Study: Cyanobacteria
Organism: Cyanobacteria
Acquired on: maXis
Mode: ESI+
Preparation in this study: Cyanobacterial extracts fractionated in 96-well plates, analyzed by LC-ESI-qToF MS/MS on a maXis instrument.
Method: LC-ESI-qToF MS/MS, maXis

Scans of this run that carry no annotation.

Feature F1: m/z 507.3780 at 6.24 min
105.0700 63
154.1237 58
157.0848 64
176.0788 57
179.1309 61
284.1229 56
344.2185 54
352.1678 55
447.1115 57
460.1386 69
469.3301 100
471.1172 54
484.6927 69
496.7744 61

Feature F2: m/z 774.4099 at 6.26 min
207.7832 31
226.9502 42
252.1289 32
300.1983 31
335.1557 39
513.5491 31
664.2365 34
695.3521 32
730.3148 39
757.3282 30
759.3156 35
761.3455 40
771.4863 70
772.4891 100

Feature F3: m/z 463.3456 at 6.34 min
149.0488 82
155.0252 100
271.0866 85
311.0809 80
337.0924 88
338.2076 85
342.9298 75
383.2055 82
383.2328 78
384.9838 77
403.3017 77
408.1779 92
425.3639 75
440.7503 77

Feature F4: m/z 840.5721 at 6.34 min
128.1044 45
156.1027 47
243.1720 38
285.1889 22
331.1441 21
359.1439 48
397.3065 100
398.3069 37
444.1935 25
482.3611 27
513.2690 22
571.2902 44
825.3901 47
838.5142 28

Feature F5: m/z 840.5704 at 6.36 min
116.0693 24
156.1021 37
182.1171 26
213.1705 18
243.1700 17
270.2062 70
331.1483 49
359.1405 51
397.3062 100
398.3106 31
444.1945 90
482.3576 17
513.2743 19
571.2968 32

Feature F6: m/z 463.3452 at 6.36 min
156.0752 51
165.0247 58
183.0524 49
189.0039 57
199.0914 100
200.0931 55
306.0206 49
334.1732 51
365.2965 51
366.1299 77
398.9095 51
410.7435 60
422.9470 52
449.7783 54

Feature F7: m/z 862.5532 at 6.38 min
141.0719 12
412.1631 14
444.1957 25
491.7094 14
538.2657 15
593.2766 50
594.2837 42
614.7807 13
626.7731 12
708.3343 100
709.3474 20
758.4232 15
784.1237 13
860.4905 26

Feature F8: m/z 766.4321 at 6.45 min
149.0952 68
228.9523 60
347.6558 75
412.2006 64
491.2901 60
514.3472 60
560.8691 88
651.2828 73
669.2902 100
701.7446 64
748.3518 69
750.3475 77
763.3357 87
763.5422 81

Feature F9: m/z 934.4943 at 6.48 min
631.2439 36
637.2020 31
659.2738 37
736.2408 100
737.2543 55
764.2472 80
784.2289 36
834.3315 49
834.3757 31
916.3970 31
917.4118 37
930.5083 44
931.4380 34
932.7081 44

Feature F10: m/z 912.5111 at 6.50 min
285.0952 25
287.2023 24
316.1308 26
376.1188 28
497.2440 26
631.3174 35
693.3152 29
812.3373 33
859.4194 28
876.3877 50
877.4175 25
894.4156 100
895.4115 38
910.4384 31

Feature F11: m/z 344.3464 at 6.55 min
109.1016 8
249.2956 7
253.1876 8
265.1447 9
266.2841 27
267.2826 7
280.2782 10
284.2939 15
308.2940 23
315.1909 11
326.3051 100
326.3665 8
327.3100 30
328.3241 8

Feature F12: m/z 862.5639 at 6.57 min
211.1084 45
221.0792 46
298.1248 67
299.1714 44
492.3634 58
757.4047 72
759.4380 60
760.4297 84
762.4150 59
844.4692 47
846.4393 74
846.4789 58
860.3610 55
860.4707 100
